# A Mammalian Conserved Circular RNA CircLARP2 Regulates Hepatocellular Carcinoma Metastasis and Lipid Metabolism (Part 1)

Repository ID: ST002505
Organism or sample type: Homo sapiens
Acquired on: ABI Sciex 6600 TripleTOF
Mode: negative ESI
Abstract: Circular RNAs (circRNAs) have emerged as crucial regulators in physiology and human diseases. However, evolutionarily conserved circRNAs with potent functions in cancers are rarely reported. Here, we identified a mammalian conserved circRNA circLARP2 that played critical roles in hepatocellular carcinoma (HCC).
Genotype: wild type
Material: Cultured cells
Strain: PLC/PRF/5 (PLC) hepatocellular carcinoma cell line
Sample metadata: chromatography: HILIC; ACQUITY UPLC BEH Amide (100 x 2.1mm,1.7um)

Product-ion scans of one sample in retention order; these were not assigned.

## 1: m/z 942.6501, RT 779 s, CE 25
129.9753   999 / 267.9698   532 / 798.6631   523 /
112.9851   328 / 128.9594   298 / 570.9701   179 /
407.9069   139

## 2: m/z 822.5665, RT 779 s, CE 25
307.2652   999 / 754.5809   312 / 303.2334   265 /
335.2961   170 / 772.6398   98 / 464.3227   94 /
279.2349   91 / 305.2485   90 / 281.2485   68 /
337.3131   57

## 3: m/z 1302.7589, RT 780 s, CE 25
112.9848   999 / 1120.7838   482 / 456.9100   319 /
165.0344   254 / 607.4583   252 / 184.1910   243 /
177.0796   241 / 179.0559   224 / 217.7589   212

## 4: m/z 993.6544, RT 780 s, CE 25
112.9849   999 / 180.9728   117 / 797.6587   98

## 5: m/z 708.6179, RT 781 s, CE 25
89.0236   999

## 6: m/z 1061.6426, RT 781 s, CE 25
112.9850   999 / 180.9731   138 / 248.9618   67

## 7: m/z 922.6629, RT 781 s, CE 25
112.9849   999

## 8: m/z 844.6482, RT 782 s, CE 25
757.5783   999 / 339.3282   996 / 844.6384   868 /
152.9956   778 / 475.3218   520 / 281.2491   478 /
367.3606   466 / 78.9583   430 / 784.6340   324 /
503.3533   272

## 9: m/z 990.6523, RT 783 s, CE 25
112.9850   999 / 180.9725   95 / 174.9561   67 /
830.6370   62

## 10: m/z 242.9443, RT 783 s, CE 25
174.9560   999 / 146.9608   259

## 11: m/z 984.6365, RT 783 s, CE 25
174.9559   999 / 146.9611   385 / 301.9041   172 /
303.2344   161 / 848.6226   91 / 112.9849   81 /
365.3455   77 / 102.9562   73 / 955.9500   65 /
441.4959   62

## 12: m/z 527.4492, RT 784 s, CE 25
527.4489   999 / 301.9499   28 / 310.3725   10 /
170.2093   10 / 89.8623   8

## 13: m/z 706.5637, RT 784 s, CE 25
112.9849   999 / 87.0080   71

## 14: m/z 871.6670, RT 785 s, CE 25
811.6726   999 / 168.0429   202 / 78.9581   71

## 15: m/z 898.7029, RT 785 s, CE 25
89.0236   999

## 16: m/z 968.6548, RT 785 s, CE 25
115.9202   999 / 158.9753   835 / 100.9331   151 /
112.9853   93 / 217.8169   54 / 830.6465   50 /
159.0655   45 / 87.1097   45

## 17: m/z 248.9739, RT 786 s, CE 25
248.9741   999 / 112.9850   100 / 156.0209   6 /
152.0181   6 / 116.0529   6

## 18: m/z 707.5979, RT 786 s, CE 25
112.9849   999 / 329.5737   108 / 201.1394   96 /
154.2825   91 / 82.4618   91 / 469.8333   90 /
229.3315   85 / 84.2891   81 / 295.5153   78

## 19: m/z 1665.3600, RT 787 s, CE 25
808.6689   999 / 809.6760   994 / 646.6171   673 /
647.6231   513 / 101.0237   360 / 89.0235   347 /
119.0343   339 / 113.0240   219 / 179.0576   156 /
961.8556   116

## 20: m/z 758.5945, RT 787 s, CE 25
112.9850   999 / 281.2490   169 / 758.5953   75

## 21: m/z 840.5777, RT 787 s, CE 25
281.2497   999 / 772.5876   555 / 309.2814   330 /
311.2958   294 / 283.2649   130 / 253.2183   90 /
337.3142   70 / 301.9524   64 / 508.3394   56 /
140.0113   41

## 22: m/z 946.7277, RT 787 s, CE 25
89.0236   999 / 946.7285   893 / 101.0236   851 /
113.0235   559 / 622.6148   436 / 119.0344   394 /
179.0561   388 / 161.0454   335 / 784.6749   294 /
327.2347   242

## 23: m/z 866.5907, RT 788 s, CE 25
281.2498   999 / 798.6078   450 / 337.3130   430 /
253.2187   195 / 866.5978   184 / 118.9658   124 /
335.2969   100 / 202.9878   96 / 363.3298   80 /
227.8410   75

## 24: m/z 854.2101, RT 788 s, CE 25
646.6171   999 / 808.6698   914 / 89.0236   647 /
119.0345   453 / 101.0237   377 / 113.0238   273 /
179.0564   150 / 390.3777   87 / 161.0455   74 /
365.3439   71

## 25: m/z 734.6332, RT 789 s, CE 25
89.0236   999 / 301.9511   55

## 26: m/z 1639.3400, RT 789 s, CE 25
213.5903   999 / 783.6578   888 / 808.6689   838 /
809.6732   769 / 89.0237   700 / 101.0238   594 /
782.6589   559 / 646.6185   399 / 119.0350   374 /
949.1703   314

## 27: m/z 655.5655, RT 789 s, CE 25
301.9428   999 / 356.3249   574 / 414.9467   454 /
225.0934   426 / 222.8686   401 / 386.3224   392

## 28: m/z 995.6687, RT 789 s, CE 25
112.9849   999 / 180.9728   157 / 799.6699   114 /
217.8317   54 / 140.9731   46 / 457.9994   45 /
544.1576   42

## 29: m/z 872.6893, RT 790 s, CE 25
89.0236   999 / 812.6771   671 / 168.0429   131 /
78.9582   46

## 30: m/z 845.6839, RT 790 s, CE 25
785.6561   999 / 168.0426   174 / 78.9583   75 /
758.5850   51 / 309.2820   44 / 152.9958   42 /
338.3168   41

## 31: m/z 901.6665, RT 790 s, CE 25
112.9849   999 / 773.6561   104 / 301.9497   104 /
89.0238   43

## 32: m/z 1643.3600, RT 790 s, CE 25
799.6747   999 / 773.6631   229 / 168.0431   98 /
798.6429   79 / 704.9325   63 / 1604.8951   53 /
99.2904   49 / 272.5020   46 / 337.8728   45 /
135.0961   42

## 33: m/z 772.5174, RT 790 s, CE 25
281.2496   999 / 311.2967   321 / 253.2182   300 /
309.2809   275 / 126.9045   146 / 283.2654   105 /
339.3281   89 / 337.3129   69 / 508.3432   40

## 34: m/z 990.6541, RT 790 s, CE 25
112.9850   999 / 174.9561   686 / 146.9608   251 /
180.9730   116 / 771.0323   86 / 89.0229   85 /
666.0903   84 / 915.9325   81 / 83.9218   72 /
175.9585   72

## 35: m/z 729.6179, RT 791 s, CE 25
281.2503   999 / 282.2527   761 / 84.0081   470 /
310.2850   137 / 78.9581   101 / 465.3189   101 /
82.9537   85 / 108.9414   80 / 177.2037   72

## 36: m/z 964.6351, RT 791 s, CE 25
112.9849   999 / 174.9562   143 / 804.6272   57 /
180.9730   56

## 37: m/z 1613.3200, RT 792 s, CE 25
782.6600   999 / 783.6567   847 / 281.2497   658 /
1216.1656   451 / 217.8192   398 / 1429.2209   394 /
621.6027   388 / 89.0240   379 / 430.0620   338 /
554.8760   318

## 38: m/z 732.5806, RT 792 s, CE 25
112.9849   999 / 87.0078   104 / 255.2334   79 /
301.9491   54

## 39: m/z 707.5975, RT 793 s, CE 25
87.0077   999 / 301.8967   696 / 569.0728   670 /
334.9199   603 / 194.1179   496

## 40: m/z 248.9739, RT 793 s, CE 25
248.9740   999 / 112.9849   227

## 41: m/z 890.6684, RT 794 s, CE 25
327.2343   999 / 283.2443   428 / 303.2343   424 /
830.6460   409 / 822.6108   172 / 339.3282   142 /
301.9030   98 / 80.9163   73 / 297.0514   64 /
523.3719   59

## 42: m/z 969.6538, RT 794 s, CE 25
112.9849   999 / 773.6580   95 / 180.9730   87 /
102.9893   67 / 361.0884   63 / 100.0310   55 /
102.9812   54 / 501.1737   53

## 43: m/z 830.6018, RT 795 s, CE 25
784.6614   999 / 281.2496   980 / 622.6094   794 /
89.0237   614 / 101.0237   509 / 119.0344   428 /
327.2349   319 / 621.6038   290 / 770.5818   207 /
113.0237   189

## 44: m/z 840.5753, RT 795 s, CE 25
281.2501   999 / 772.5963   468 / 253.2182   457 /
309.2809   390 / 267.2342   361 / 351.3279   197 /
311.2991   189 / 283.2671   112 / 255.2349   109 /
339.3285   108

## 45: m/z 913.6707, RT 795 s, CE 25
112.9849   999 / 785.6580   86

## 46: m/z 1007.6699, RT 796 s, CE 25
112.9849   999 / 961.7245   149 / 811.6755   131 /
180.9727   120 / 89.0235   96 / 101.0237   51

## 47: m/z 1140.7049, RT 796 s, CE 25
112.9849   999 / 958.7265   171 / 180.9722   102 /
532.7778   65 / 801.5186   63 / 734.8664   60 /
434.0453   59 / 189.8180   57 / 710.3890   56

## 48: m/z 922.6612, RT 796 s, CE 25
112.9849   999 / 862.6666   92 / 357.2813   54

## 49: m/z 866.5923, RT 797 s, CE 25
335.2972   999 / 798.6052   491 / 281.2496   446 /
283.2652   296 / 253.2188   166 / 301.9461   144 /
337.3133   138 / 866.5981   129 / 339.3281   75 /
140.0121   72

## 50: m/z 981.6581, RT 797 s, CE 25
112.9849   999 / 785.6581   115 / 180.9728   102

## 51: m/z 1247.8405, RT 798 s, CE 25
1201.8300   999 / 101.0240   586 / 174.9555   541 /
301.9486   451 / 242.9459   411 / 211.8514   335 /
112.9845   300 / 143.0788   299 / 1193.4353   279 /
89.0233   270

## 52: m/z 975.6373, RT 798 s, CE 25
174.9560   999 / 146.9609   227

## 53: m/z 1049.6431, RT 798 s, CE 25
112.9850   999 / 180.9727   102 / 248.9612   82

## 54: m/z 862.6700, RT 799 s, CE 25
812.6797   999 / 785.6598   973 / 802.6811   550 /
168.0431   485 / 862.6683   466 / 78.9586   195 /
215.1350   185 / 171.9939   158 / 87.9965   154

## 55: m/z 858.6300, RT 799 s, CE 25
798.6606   999 / 168.0429   183 / 78.9582   99 /
281.2493   83 / 797.6545   59 / 771.5938   48 /
353.3453   47

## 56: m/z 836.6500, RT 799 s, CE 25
786.6613   999 / 321.2799   299 / 335.2982   187 /
768.5956   154 / 168.0433   140 / 363.3297   118 /
78.9584   105 / 291.2333   70 / 786.8143   66 /
331.2654   64

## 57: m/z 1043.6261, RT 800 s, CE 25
174.9559   999 / 242.9446   153 / 146.9609   113

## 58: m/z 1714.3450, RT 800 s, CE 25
112.9849   999 / 785.6569   380 / 786.6721   55 /
431.8914   42

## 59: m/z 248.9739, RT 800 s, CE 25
248.9740   999 / 112.9849   272

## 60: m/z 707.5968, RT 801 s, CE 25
283.9195   999 / 105.4569   873 / 206.4784   828

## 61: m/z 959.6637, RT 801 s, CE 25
158.9780   999 / 89.0236   436 / 115.9202   332 /
130.9832   281 / 101.0237   216 / 113.0236   203 /
179.0563   159 / 119.0347   134 / 635.6183   101 /
161.0460   95

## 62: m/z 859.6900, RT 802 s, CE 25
799.6716   999 / 168.0430   230 / 78.9583   86

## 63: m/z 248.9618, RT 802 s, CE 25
112.9849   999 / 180.9129   52

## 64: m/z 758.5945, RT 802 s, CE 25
112.9849   999 / 281.2497   479 / 255.2342   457 /
156.8715   80

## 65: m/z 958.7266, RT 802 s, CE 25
89.0237   999 / 958.7159   882 / 101.0237   562 /
112.9850   534 / 113.0238   511 / 179.0564   487 /
301.9495   385 / 143.0344   332 / 158.9780   288 /
634.6221   265

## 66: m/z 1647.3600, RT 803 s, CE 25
785.6588   999 / 786.6614   991 / 168.0433   160 /
78.9582   105 / 301.9499   75 / 787.6638   60 /
80.5868   42 / 1201.2567   40

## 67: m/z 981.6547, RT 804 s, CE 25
112.9849   999 / 180.9730   106 / 785.6556   103

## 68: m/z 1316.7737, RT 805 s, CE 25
112.9849   999 / 1134.8008   425 / 89.0236   215 /
179.0553   199 / 161.0451   175 / 180.9728   158 /
221.0664   152 / 101.0234   145 / 1156.7742   143 /
810.6843   111

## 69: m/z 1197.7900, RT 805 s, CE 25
1197.7834   999 / 1161.8070   934 / 446.1276   802 /
289.3305   759 / 711.9975   653 / 177.8102   614

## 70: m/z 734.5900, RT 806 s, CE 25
112.9850   999 / 89.0236   385 / 391.8990   61 /
305.9478   60 / 277.1520   56

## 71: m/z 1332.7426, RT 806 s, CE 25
1172.7577   999 / 1240.6742   362 / 112.9848   297 /
1194.6885   294 / 436.3934   220 / 435.7683   219 /
152.0093   218 / 162.0901   205 / 161.8752   193

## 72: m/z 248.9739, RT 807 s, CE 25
248.9740   999 / 112.9849   135

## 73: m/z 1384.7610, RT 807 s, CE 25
112.9850   999 / 1156.7749   182 / 1134.8030   133 /
180.9725   123 / 119.0301   98

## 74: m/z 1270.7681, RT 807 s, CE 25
179.0554   999 / 101.0235   823 / 89.0237   800 /
1134.7908   774 / 161.0455   762 / 1156.7643   666 /
221.0673   642 / 113.0240   549 / 143.0344   437 /
648.6326   401

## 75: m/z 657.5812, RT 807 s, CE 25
395.3536   999 / 112.7706   749 / 295.0842   749 /
95.6911   649 / 312.4831   625 / 89.8202   622 /
104.4484   621 / 156.2119   618

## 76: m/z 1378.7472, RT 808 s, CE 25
1172.7430   999 / 174.9554   819 / 305.6891   586 /
891.5707   578 / 106.0309   567 / 217.8307   567 /
222.8933   563 / 206.2346   552

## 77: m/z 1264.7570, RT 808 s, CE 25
1172.7479   999 / 1134.8054   503 / 126.9046   404 /
179.0566   277 / 101.0237   209 / 161.0452   202 /
89.0236   190 / 848.6306   178 / 221.0695   169 /
119.0343   154

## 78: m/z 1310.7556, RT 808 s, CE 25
1172.7363   999 / 146.9613   370 / 174.9567   229 /
1296.7876   205 / 104.9535   199 / 368.8443   190 /
349.0370   180

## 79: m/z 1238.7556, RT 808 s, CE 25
102.9562   999 / 1134.7789   83 / 1112.0713   82 /
161.0459   76 / 89.0236   72 / 523.7943   62 /
475.7624   61 / 88.1070   57

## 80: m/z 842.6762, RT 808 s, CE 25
796.6733   999 / 634.6167   946 / 89.0235   669 /
101.0237   446 / 119.0340   394 / 113.0238   234 /
179.0557   164 / 632.9552   126 / 161.0447   105 /
234.9924   104

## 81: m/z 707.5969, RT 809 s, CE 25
112.9853   999 / 505.7315   770 / 174.0282   732 /
97.9224   674

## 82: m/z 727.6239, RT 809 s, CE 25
281.2505   999 / 555.7580   272 / 349.8229   266 /
282.2521   265 / 299.2997   256 / 129.8893   254

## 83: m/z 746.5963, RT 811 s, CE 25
112.9849   999 / 327.2323   56

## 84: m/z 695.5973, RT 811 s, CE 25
451.5150   999 / 234.3166   911

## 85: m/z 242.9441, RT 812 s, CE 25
174.9559   999 / 146.9608   223

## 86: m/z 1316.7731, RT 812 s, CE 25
112.9849   999 / 1134.7922   408 / 179.0557   250 /
1156.7672   151 / 161.0453   146 / 89.0236   135 /
101.0238   130 / 221.0670   116 / 143.0347   110 /
180.9731   104

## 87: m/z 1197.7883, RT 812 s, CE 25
271.6816   999 / 579.7590   980 / 238.6818   946 /
116.1347   809

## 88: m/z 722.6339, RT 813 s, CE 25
89.0236   999 / 303.2348   90 / 301.8976   42

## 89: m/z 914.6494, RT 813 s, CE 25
112.9849   999

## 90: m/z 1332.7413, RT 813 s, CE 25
1172.7385   999 / 301.9033   685 / 331.1882   375 /
139.1022   316

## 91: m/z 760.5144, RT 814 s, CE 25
126.9045   999 / 255.2337   614 / 112.9850   65 /
253.2190   44 / 391.2289   42 / 760.5173   42

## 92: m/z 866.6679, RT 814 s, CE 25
303.2339   999 / 806.6470   217 / 255.2341   56 /
259.2440   51 / 301.9561   45

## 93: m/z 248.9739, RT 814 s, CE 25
248.9740   999 / 112.9849   560 / 180.9099   24

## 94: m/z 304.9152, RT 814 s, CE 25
174.9559   999 / 146.9608   155

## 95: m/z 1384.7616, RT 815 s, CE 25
112.9852   999 / 301.9003   399 / 1362.6217   184 /
1363.0857   178 / 133.0533   175 / 501.6801   174 /
119.0344   172 / 946.3843   169 / 120.0006   153 /
93.1193   143

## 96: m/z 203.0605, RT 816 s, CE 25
161.0129   999 / 203.0605   268 / 118.9657   99 /
114.9378   81 / 156.9990   60 / 160.8930   59 /
158.9975   50

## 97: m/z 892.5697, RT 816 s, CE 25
309.2810   999 / 756.5957   758 / 329.2501   321 /
337.3131   282 / 281.2497   233 / 824.5970   127 /
464.3214   87 / 112.9855   84 / 832.6648   52 /
469.4905   43

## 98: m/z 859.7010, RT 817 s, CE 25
799.6732   999 / 168.0427   186 / 78.9582   55

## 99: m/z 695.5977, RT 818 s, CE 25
340.0250   999 / 109.9460   995 / 533.8969   983 /
109.0659   817

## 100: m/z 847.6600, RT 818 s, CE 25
787.6573   999 / 281.2495   544 / 282.2527   411 /
168.0429   162 / 253.2181   126 / 337.3127   115 /
338.3163   100 / 254.2211   68 / 310.2858   46 /
786.6480   43

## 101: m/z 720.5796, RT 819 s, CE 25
112.9848   999 / 113.8999   42

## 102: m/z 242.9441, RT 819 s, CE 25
174.9559   999 / 146.9607   258

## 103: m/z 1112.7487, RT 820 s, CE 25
112.9849   999 / 998.7548   132 / 174.9556   83

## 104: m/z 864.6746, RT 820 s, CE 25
864.6823   999 / 89.0235   608 / 818.6398   432 /
303.2346   417 / 101.0235   337 / 828.7015   331 /
119.0348   267 / 634.6180   250 / 179.0561   232 /
796.6686   215

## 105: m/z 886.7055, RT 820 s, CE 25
89.0236   999 / 826.6934   665 / 281.2491   166 /
168.0426   110 / 576.3009   99 / 337.3136   95 /
520.2423   89 / 411.2086   59 / 301.9452   58 /
78.9582   52

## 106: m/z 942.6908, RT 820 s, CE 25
112.9849   999 / 303.2346   94 / 806.6090   52 /
217.8229   46

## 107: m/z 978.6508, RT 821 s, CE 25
112.9850   999 / 180.9729   102

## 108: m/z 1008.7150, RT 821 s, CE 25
972.7405   999 / 1008.7238   581 / 89.0236   403 /
101.0234   339 / 119.0342   212 / 112.9851   207 /
179.0567   199 / 113.0239   184 / 161.0455   166 /
810.6910   134

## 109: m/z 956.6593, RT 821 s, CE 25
112.9849   999 / 115.9201   666 / 158.9754   426 /
126.9045   260 / 631.6108   96 / 307.3353   95 /
150.0450   83 / 340.3426   73 / 162.0748   69

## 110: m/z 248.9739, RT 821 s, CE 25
248.9740   999 / 112.9849   302 / 180.9113   12

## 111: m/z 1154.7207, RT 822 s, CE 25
112.9850   999 / 972.7355   130 / 180.9729   126

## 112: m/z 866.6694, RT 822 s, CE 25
303.2339   999 / 806.6483   128 / 301.9479   51 /
866.6738   50 / 259.2439   45

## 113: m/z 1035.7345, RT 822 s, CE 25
1035.7435   999 / 310.3495   831 / 77.9107   807 /
109.9885   804 / 406.2496   802 / 270.8342   792

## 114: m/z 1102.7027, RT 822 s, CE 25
1010.6917   999 / 1056.6829   712 / 259.0138   563 /
128.9592   558 / 972.7388   552 / 301.9030   366 /
102.9562   363 / 830.6183   359 / 126.9045   357 /
305.0225   238

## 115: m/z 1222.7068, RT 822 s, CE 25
112.9849   999 / 180.9729   165 / 972.7280   97 /
933.7898   68 / 432.0668   64 / 203.0645   63 /
437.1373   61 / 645.0735   59 / 147.9113   53 /
88.0761   53

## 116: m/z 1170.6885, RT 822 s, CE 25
1010.6895   999 / 830.6240   805 / 112.9850   802 /
1056.6932   760 / 1078.6731   676 / 972.7537   419 /
259.0158   381 / 450.5301   257 / 162.9061   234

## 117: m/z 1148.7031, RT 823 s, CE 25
174.9561   999 / 146.9610   443 / 1056.6925   429 /
1010.6840   326 / 161.0455   183 / 179.0562   175 /
89.0237   174 / 143.0352   168 / 830.6216   137 /
221.0667   120

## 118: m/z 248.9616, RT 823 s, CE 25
112.9850   999
